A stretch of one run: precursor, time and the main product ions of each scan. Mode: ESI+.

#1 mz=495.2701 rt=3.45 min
  413.2662 100
  495.2690 32
  301.1462 11
  374.9276 4
  189.0147 3
  480.3482 2
  103.1299 2

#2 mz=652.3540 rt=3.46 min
  652.3517 100
  88.1122 18
  261.1075 1
  592.3454 1
  635.3727 1
  592.1908 1
  413.2668 1
  262.1252 1
  368.2785 1
  367.2652 1
  650.2699 1
  617.4770 1

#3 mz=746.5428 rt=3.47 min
  746.5413 100
  356.3536 12
  177.0903 12
  547.3094 3
  413.2633 2
  133.0634 1
  356.2890 1
  184.0730 1
  221.1177 1

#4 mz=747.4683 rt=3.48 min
  618.3173 100
  747.4695 57
  562.2538 41
  674.3793 37
  506.1922 36
  730.4395 27
  276.0977 18
  600.3068 13
  438.2021 12
  177.0898 11
  356.3544 9
  357.3542 8
  544.2411 8
  382.1389 7

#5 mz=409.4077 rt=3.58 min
  149.0223 100
  392.2879 89
  150.0258 52
  167.0326 13
  280.1620 9
  168.0358 8
  100.1122 6
  409.4107 5
  262.1518 4
  279.1567 4
  349.2598 4
  261.1505 4
  57.0741 3
  113.1332 3

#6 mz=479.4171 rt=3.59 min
  88.1129 100
  89.1162 24

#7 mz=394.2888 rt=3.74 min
  151.0280 100
  150.0266 90
  59.0627 81
  149.0221 61
  152.0307 53
  195.1222 33
  169.0368 20
  311.1995 15
  282.1684 13
  168.0373 12
  377.3346 11
  170.0409 10
  377.3139 9
  71.0861 9

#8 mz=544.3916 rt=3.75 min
  544.3915 100
  88.1134 14
  184.0764 4
  227.0824 3
  154.1182 3
  509.3475 3
  413.2686 3
  526.3199 2
  484.1200 2
  485.3596 2
  485.2572 2
  173.0884 1
  527.3190 1
  480.3382 1

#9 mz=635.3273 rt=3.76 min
  635.3267 100
  579.2646 20
  523.1995 15
  467.1430 7
  219.1747 4
  271.2053 3
  163.1108 3
  361.0908 2
  223.0524 2
  279.1135 1
  417.1646 1
  215.1419 1
  241.1937 1
  335.1821 1

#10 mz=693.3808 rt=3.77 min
  693.3799 100
  358.3073 21
  633.1666 5
  59.0621 4
  633.2946 4
  413.2678 2
  633.2200 2
  676.4432 1
  132.1385 1
  425.3208 1
  657.3019 1
  414.2784 1
  633.3188 1
  633.3488 1

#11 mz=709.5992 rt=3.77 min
  425.3109 100
  709.5922 50
  692.5656 27
  175.1324 8
  233.1740 6
  117.0920 5
  291.2165 3
  647.3508 3

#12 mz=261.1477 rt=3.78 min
  98.9768 100
  141.0057 61
  159.0328 58
  140.0087 47
  141.0392 43
  201.0640 41
  99.0107 29
  160.0356 28
  99.9800 27
  201.0108 21
  201.1148 10
  88.1118 7
  200.9717 5

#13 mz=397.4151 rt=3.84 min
  88.1127 100
  397.4157 51
  285.1671 44
  173.0426 37
  310.3107 25
  155.0308 12
  256.9644 10
  380.2296 6
  310.2051 4
  155.0697 4
  211.1437 4
  102.1209 3
  232.9554 3
  320.2979 3

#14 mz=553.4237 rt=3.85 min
  59.0629 100
  493.2393 99
  517.4791 89
  493.3557 84
  493.2616 74
  518.4781 25
  67.0542 14
  518.4572 13

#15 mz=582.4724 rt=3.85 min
  582.4695 100
  88.1138 23
  413.2701 7
  102.1266 6
  522.2645 4
  385.2917 4
  203.1088 2
  547.4758 2
  57.0780 1
  117.0944 1

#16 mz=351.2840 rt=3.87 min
  351.2882 100
  250.1536 3
  197.1226 3
  208.1072 2
  127.0861 2
  268.1202 2
  333.3260 1
  267.1505 1
  309.1844 1
  155.0831 1
  333.3106 1
  316.1440 1
  263.0596 1
  244.9342 1

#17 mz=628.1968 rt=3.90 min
  371.1016 100
  355.0703 88
  628.1931 77
  445.1189 31
  223.0627 27
  266.9985 20
  281.0507 18
  429.0891 16
  341.0172 15
  297.0837 8
  593.1614 8
  207.0309 7
  611.1669 5
  241.0733 3

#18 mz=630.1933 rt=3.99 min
  630.1972 100
  357.0703 71
  373.0949 56
  372.1021 49
  531.2707 49
  371.0992 45
  447.1241 36
  355.0697 34
  297.0876 30
  429.0861 27
  447.1137 26
  267.0021 26
  283.0477 21
  268.9964 20

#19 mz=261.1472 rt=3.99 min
  98.9752 100
  141.0073 84
  140.0034 51
  99.9782 43
  141.0396 42
  158.9985 38
  220.0963 38
  201.0153 29
  158.9255 26
  244.1258 24
  200.0534 22
  219.0756 15
  200.9712 14
  201.0613 14

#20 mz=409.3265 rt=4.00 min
  392.2888 100
  149.0231 99
  409.3300 87
  150.0261 54
  167.0350 15
  280.1640 12
  168.0369 7
  262.1511 6
  279.1606 5
  71.0871 4
  113.1324 4
  391.2724 3
  57.0736 2

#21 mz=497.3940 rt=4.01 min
  497.3895 100
  415.2744 75
  184.0748 64
  59.0626 54
  437.3357 50
  480.3923 32
  437.2938 28
  441.2164 25
  413.2656 25
  414.2604 21
  462.3729 19
  185.0719 18
  420.3587 15
  270.2683 14

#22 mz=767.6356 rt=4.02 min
  483.3545 100
  767.6365 65
  750.6086 36
  175.1334 7
  233.1753 6
  117.0915 4
  291.2184 4

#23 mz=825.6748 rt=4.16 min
  541.3961 100
  825.6796 81
  808.6522 37
  175.1334 8
  233.1749 6
  291.2169 4
  117.0916 4
  349.2598 3

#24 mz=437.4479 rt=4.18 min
  392.2871 100
  149.0225 64
  150.0265 30
  88.1131 18
  437.4474 14
  167.0345 12
  280.1636 11
  391.2875 9
  279.1611 8
  168.0364 6
  377.3209 4
  262.1525 4
  113.1331 4
  71.0861 3

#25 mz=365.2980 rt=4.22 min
  365.3013 100
  222.1274 15
  203.0571 10
  323.1971 10
  244.9165 9
  264.1389 5
  237.1248 5
  261.0067 4
  222.0632 4
  180.0791 3
  123.1189 2
  109.1042 2
  84.0798 1
  261.0386 1

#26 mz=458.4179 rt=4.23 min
  88.1126 100
  458.4230 87
  398.2932 87
  399.2311 24
  397.2940 13
  286.1763 11
  441.2765 9
  423.3523 8
  286.1691 7
  441.3521 6
  135.1166 5
  131.0845 5
  285.1613 5
  173.1329 4

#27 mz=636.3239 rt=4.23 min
  619.2958 100
  636.3221 14
  589.2835 10
  563.2348 3

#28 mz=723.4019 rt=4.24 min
  723.4000 100
  687.3690 8
  59.0628 7
  665.3441 2
  575.2930 2
  59.0723 1
  721.0730 1

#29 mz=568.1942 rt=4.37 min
  371.0999 100
  355.0705 73
  281.0492 60
  519.1428 49
  237.0791 47
  551.3770 39
  266.9969 37
  431.3424 35
  223.0645 33
  508.2267 32
  297.0822 32
  443.9314 21
  445.8889 18
  88.1147 17

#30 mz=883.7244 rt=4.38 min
  599.4354 100
  883.7190 92
  866.6925 35
  175.1316 7
  233.1742 6
  291.2161 4
  349.2565 4
  117.0908 3
  407.3012 3

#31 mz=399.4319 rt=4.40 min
  88.1128 100
  399.4323 32
  339.3444 21
  299.1598 16
  199.0719 10
  338.9622 5
  381.3203 4
  381.3023 4
  101.0953 2
  59.0627 2
  340.3525 2
  312.1751 2

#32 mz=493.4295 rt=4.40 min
  102.1281 100
  103.1315 21
  476.3014 7
  364.1724 4

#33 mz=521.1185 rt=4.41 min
  223.0653 100
  281.0544 80
  360.3212 61
  459.2969 40
  461.2607 25
  435.9780 19
  184.0756 18
  334.8766 17
  372.1042 13
  340.9673 13
  338.8907 13
  207.0235 10
  336.8762 9
  131.0829 8

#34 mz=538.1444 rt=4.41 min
  281.0508 100
  223.0629 75
  538.1468 48
  207.0319 46
  521.1204 43
  299.0631 17
  297.0832 12
  503.1015 9
  326.9665 4
  415.0446 4
  478.3197 3
  190.9957 3
  431.0757 3
  283.0313 2

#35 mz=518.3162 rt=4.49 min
  518.3110 100
  360.3234 75
  458.2956 16
  180.9772 12
  501.1457 4
  417.2561 3
  474.2397 3
  417.1645 2
  416.2819 2
  100.1108 2
  501.3181 2

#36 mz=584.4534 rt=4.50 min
  584.4538 100
  177.0911 47
  371.2094 11
  567.4136 7
  360.3305 6
  133.0649 5
  567.4708 4
  540.3272 3
  524.2828 3
  247.0055 3
  433.3409 3
  497.2782 2
  436.3038 2
  582.5806 2

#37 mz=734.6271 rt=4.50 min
  397.2920 100
  734.6245 52
  285.1665 10
  173.0419 3
  415.3085 2

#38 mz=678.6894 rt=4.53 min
  678.6895 100
  340.3514 95
  339.3436 69
  338.3390 36
  341.3534 35
  322.3156 10
  321.3184 8
  304.3052 6
  323.3195 6
  341.0946 5
  324.3256 5
  661.4612 5
  605.3071 4
  303.2997 3

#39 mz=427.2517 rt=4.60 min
  427.2534 100
  179.0018 18
  164.9846 11
  247.0633 11
  261.0760 3
  88.1121 3
  329.1513 2
  409.3692 2
  219.0250 1
  194.9972 1
  329.1378 1
  180.9829 1
  410.4253 1
  345.1750 1

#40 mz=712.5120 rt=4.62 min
  712.5177 100
  88.1126 24
  694.3601 13
  621.3074 12
  89.1157 4
  643.2950 4
  668.3066 3
  644.2885 3
  695.4510 2
  622.3179 2
  92.0731 1
  365.2370 1
  322.3098 1
  654.4293 1

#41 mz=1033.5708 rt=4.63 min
  1033.5720 100
  643.2934 76
  413.2669 42

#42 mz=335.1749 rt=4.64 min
  335.1783 100
  271.2069 23
  279.1158 17
  283.1453 12
  243.1735 11
  149.0200 7
  223.0491 7
  213.1644 7
  57.0719 5
  223.0964 4
  215.1493 4
  193.0402 4
  269.1908 3
  261.1485 3

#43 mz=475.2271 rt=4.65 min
  419.1646 100
  475.2267 64
  418.1637 26
  417.1608 7
  147.0211 7
  363.1012 6
  362.0996 5
  363.1970 3
  306.0374 3
  148.0220 3
  147.1154 2
  307.0429 2
  149.0241 2
  165.0312 2

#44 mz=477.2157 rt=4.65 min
  417.1594 100
  335.1776 54
  361.0961 37
  279.1138 27
  271.2056 18
  223.0503 16
  305.0338 15
  215.1432 9
  477.2174 6
  243.1743 5
  213.1640 4
  147.1181 3
  159.0805 2
  193.0414 2

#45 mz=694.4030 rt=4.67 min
  694.4006 100
  621.3103 11
  579.5347 11
  74.0982 10
  509.1889 1
  565.2513 1

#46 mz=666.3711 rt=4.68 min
  621.3107 100
  666.3679 85
  509.1852 11
  565.2464 9
  433.1535 3
  453.1226 3
  335.1783 2

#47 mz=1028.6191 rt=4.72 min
  621.3109 100
  638.3374 37
  1028.6097 13
  565.2462 8
  509.1863 5
  391.2856 2

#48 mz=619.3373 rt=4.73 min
  431.1332 100
  431.1255 16

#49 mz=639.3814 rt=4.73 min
  622.3121 100
  566.2495 38
  510.1875 27
  509.1841 18
  565.2480 12
  454.1260 11
  336.1805 11
  335.1767 9
  453.1221 9
  279.1140 8
  621.3102 8
  272.2087 7
  280.1175 7
  223.0509 6

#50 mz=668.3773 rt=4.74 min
  668.3741 100
  623.3142 74
  622.3114 14
  510.1866 6
  627.3248 4
  567.2544 4
  511.1891 4
  566.2498 3
  336.1806 2
  455.1298 2

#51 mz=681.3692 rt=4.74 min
  621.3089 100
  565.2468 46
  509.1842 39
  335.1770 15
  453.1223 15
  279.1140 10
  681.3748 9
  271.2051 9
  223.0511 7
  215.1422 4
  397.0605 3
  622.3196 2

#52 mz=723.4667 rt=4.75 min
  622.3154 100
  102.1276 75
  621.3109 19
  103.1313 16
  510.1878 5
  566.2535 5
  509.1855 3

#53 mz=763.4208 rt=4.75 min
  703.3016 100
  763.4249 89
  143.1174 82
  143.1538 70
  621.3085 15
  721.3116 10
  719.3143 6
  184.0730 5
  622.3059 4
  643.3018 3
  565.2360 3
  143.0809 3
  722.2691 3
  142.0891 3

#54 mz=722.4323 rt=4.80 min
  722.4308 100
  102.1292 35
  621.3109 11
  100.1131 1
  720.1260 1
  509.1859 1
  60.0837 1
  623.3176 1
  101.1127 1

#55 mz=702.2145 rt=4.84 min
  702.2169 100
  644.2961 54
  371.1026 43
  355.0702 42
  445.1204 30
  429.0894 29
  341.0189 20
  643.2929 14
  184.0737 14
  281.0504 12
  667.1804 10
  223.0639 10
  297.0820 8
  266.9980 7

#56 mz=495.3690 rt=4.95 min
  413.2686 100
  419.3507 99
  495.3691 59
  153.0537 19
  435.3839 16
  125.0596 8
  435.3527 5
  102.1277 4
  301.1396 4
  88.1119 4
  375.3302 3
  421.3676 3
  391.3584 3
  145.1038 3

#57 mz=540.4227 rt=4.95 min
  327.2116 100
  505.4787 87
  88.1144 86
  355.0658 42
  59.0603 13
  293.2155 9

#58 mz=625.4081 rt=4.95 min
  625.4119 100
  105.0694 13
  234.1548 6
  565.2264 3
  519.3301 3
  608.3273 2
  505.3168 2
  119.0855 1
  414.2834 1
  165.0989 1

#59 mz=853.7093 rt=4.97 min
  541.3971 100
  853.7097 87
  836.6817 41
  175.1324 8
  233.1751 7
  291.2171 5
  117.0914 4
  349.2603 3
  576.5112 2

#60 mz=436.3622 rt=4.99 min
  391.2849 100
  149.0227 99
  419.3186 26
  167.0348 15
  279.1603 14
  261.1490 6
  113.1321 4
  71.0865 4
  275.1653 4
  293.1738 2
  57.0721 2

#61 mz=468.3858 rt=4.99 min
  468.3888 100
  283.1734 57
  451.3633 20
  408.3656 11
  427.3471 9
  133.0852 8
  89.0611 7
  177.1091 5
  331.3179 4
  433.4008 4
  451.4485 3
  88.1106 3
  195.1289 2
  239.1444 2

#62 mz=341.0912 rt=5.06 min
  341.0911 100
  102.1264 10
  229.0368 7
  91.0548 6
  175.0099 5
  241.0883 5
  182.0712 4
  229.0450 4
  144.0996 4
  88.1157 3
  228.0960 3
  215.0214 3
  167.0818 3
  165.0715 3

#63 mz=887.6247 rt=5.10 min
  603.4114 100
  870.6668 57
  887.6193 45
  491.2843 5
  88.1129 5
  277.2166 4
  177.1106 3
  321.2459 2
  133.0859 2

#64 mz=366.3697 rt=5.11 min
  366.3739 100
  279.0945 93
  88.1130 47
  284.2977 38
  201.0492 9
  349.3094 7
  181.0808 4
  223.1052 3
  283.1454 3
  283.0940 3
  222.1254 2
  57.0701 2
  349.3347 2
  181.0601 2

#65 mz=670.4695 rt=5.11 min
  519.3726 100
  653.4385 92
  670.4643 84
  385.2939 67
  653.4635 61
  501.3599 41
  119.0869 37
  653.3955 36
  239.2349 27
  367.2994 9
  571.3105 6
  135.0837 5
  365.1709 5
  629.2957 5

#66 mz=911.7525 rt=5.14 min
  599.4353 100
  911.7523 94
  894.7265 34
  175.1322 7
  233.1753 5
  291.2165 5
  349.2566 4
  117.0908 3
  407.3022 2

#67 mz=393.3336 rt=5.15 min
  149.0225 100
  150.0263 98
  393.3331 85
  151.0282 56
  168.0372 17
  167.0334 15
  281.1642 14
  280.1629 13
  169.0385 10
  71.0860 5
  113.1323 5
  263.1526 4
  262.1513 4
  57.0714 3

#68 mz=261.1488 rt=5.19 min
  98.9751 100
  140.0006 44
  160.0350 43
  201.0606 32
  141.0408 31
  140.9621 29
  102.1338 25
  88.1144 15
  174.1102 13
  96.9923 13
  163.1042 12
  83.0025 12
  99.9757 7
  99.9842 7

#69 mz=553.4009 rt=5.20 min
  369.3516 100
  553.4048 19
  536.3823 14
  371.0987 4
  161.1312 4
  147.1166 4
  370.2579 3
  372.1027 3
  165.1647 3
  259.2433 3
  413.2592 3
  135.1157 2

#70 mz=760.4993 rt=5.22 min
  760.5099 100
  702.5642 53
  184.0720 50
  701.5405 5
  59.0626 5
  185.0766 5
  700.4951 5
  702.5135 4
  739.5233 4
  700.3076 3
  701.5698 2
  140.1085 2
  565.3932 2
  743.4600 2

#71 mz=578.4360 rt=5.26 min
  578.4357 100
  525.4641 13
  543.4969 11
  59.0628 11
  150.1107 9
  560.5112 8
  507.4580 5
  543.4648 5
  561.4975 3
  474.1505 3
  414.2696 3
  413.2476 3
  123.0818 3
  184.0692 1

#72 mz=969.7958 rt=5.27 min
  969.7947 100
  657.4780 91
  952.7716 28
  175.1330 5
  233.1745 5
  291.2142 5
  407.2997 3
  349.2610 3
  117.0901 2

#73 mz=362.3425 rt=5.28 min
  362.3432 100
  241.9897 5
  240.9851 4
  88.1122 4
  345.2665 3
  84.0837 3
  195.0808 1

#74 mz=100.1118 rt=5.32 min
  55.0572 100
  100.1148 90
  83.0876 70
  58.0710 5
  53.0411 3
  55.0775 2

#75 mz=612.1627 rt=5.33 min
  612.1660 100
  355.0708 90
  281.0516 82
  297.0822 52
  595.1347 24
  223.0639 23
  207.0309 13
  373.0824 10
  267.0011 9
  299.0611 9
  371.1006 8
  505.0796 4
  595.3664 4
  265.0204 3

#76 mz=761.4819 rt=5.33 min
  761.4836 100
  219.1735 71
  688.4008 40
  632.3317 29
  184.0731 17
  744.4606 14
  575.5059 8
  744.4428 6
  701.3771 4
  744.5055 3
  620.4973 3
  744.5386 3
  185.0782 3
  575.4846 3

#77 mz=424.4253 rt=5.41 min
  239.1491 100
  424.4208 70
  407.3353 69
  59.0626 66
  364.2562 56
  133.0856 32
  407.2673 15
  89.0612 14
  355.2490 9
  177.1099 7
  162.9476 6
  337.2253 6
  323.1828 6
  88.1145 5

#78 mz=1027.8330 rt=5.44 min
  1027.8345 100
  715.5204 74
  1010.8056 17
  175.1340 4
  233.1750 4
  349.2596 3
  465.3346 2
  407.3009 2
  291.2195 2
  117.0906 2

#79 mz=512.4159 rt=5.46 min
  512.4130 100
  327.2019 41
  495.3828 9
  133.0864 8
  89.0596 4
  452.3986 4
  283.1691 3
  177.1116 3
  471.3826 3
  239.1464 2
  495.4320 2
  495.4076 2
  510.7880 1
  85.0296 1

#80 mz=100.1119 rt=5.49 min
  55.0570 100
  100.1142 77
  83.0876 69
  53.0426 6
  58.0659 2

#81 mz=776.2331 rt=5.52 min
  776.2364 100
  371.1018 36
  355.0707 34
  429.0910 19
  445.1216 18
  281.0518 16
  741.1980 14
  503.1085 13
  341.0191 13
  593.4568 12
  717.4477 11
  297.0825 5
  223.0646 5
  267.0013 5

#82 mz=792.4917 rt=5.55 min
  792.4948 100
  184.0732 25
  733.4233 24
  339.2887 5
  609.4339 4
  162.9534 2
  775.5576 2
  782.5527 2
  490.2881 1
  409.1774 1
  431.2178 1
  734.5731 1
  609.4778 1

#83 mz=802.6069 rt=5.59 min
  219.1734 100
  220.1770 65
  785.5316 39
  729.4694 7
  203.1424 4

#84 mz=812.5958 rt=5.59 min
  754.5370 100
  812.5960 67
  184.0719 15
  752.5190 7

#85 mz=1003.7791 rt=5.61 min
  1003.7823 100
  691.4644 53
  986.7388 21
  277.2146 2
  177.1121 2
  621.3171 2
  752.5213 2
  986.7018 1
  579.3364 1
  986.8095 1

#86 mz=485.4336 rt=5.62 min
  485.4361 100
  59.0641 35
  467.2878 25
  315.1229 6
  468.4798 5
  164.9813 4
  132.1423 2
  88.1123 1
  247.0601 1

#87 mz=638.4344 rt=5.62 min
  638.4345 100
  621.3115 38
  88.1132 24
  509.1835 8
  565.2518 7
  453.1246 2
  335.1768 1
  279.1129 1
  223.0510 1
  271.2081 1

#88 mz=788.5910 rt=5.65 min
  730.5365 100
  788.5892 77
  184.0731 16
  605.4544 2

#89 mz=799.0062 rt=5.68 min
  391.2824 100
  279.1689 31
  392.2864 28
  149.0187 27
  184.0720 18
  756.5316 10
  149.0269 5
  167.0311 5

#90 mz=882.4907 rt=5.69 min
  882.4974 100
  781.5540 66
  605.5411 16
  780.5627 10
  664.3339 9
  446.1608 7
  604.5386 6
  184.0752 5
  865.5626 5
  603.5419 3
  795.5486 2
  219.1736 2
  317.1407 2
  783.5912 2

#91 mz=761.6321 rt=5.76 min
  703.5767 100
  184.0731 28

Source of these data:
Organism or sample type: Rattus norvegicus
Method: RP LC-QTOF
Strain: high capacity runner (HCR)
Sex: Male
Treatment: untrained control
Material: plasma
Time: 14 week of age
Title: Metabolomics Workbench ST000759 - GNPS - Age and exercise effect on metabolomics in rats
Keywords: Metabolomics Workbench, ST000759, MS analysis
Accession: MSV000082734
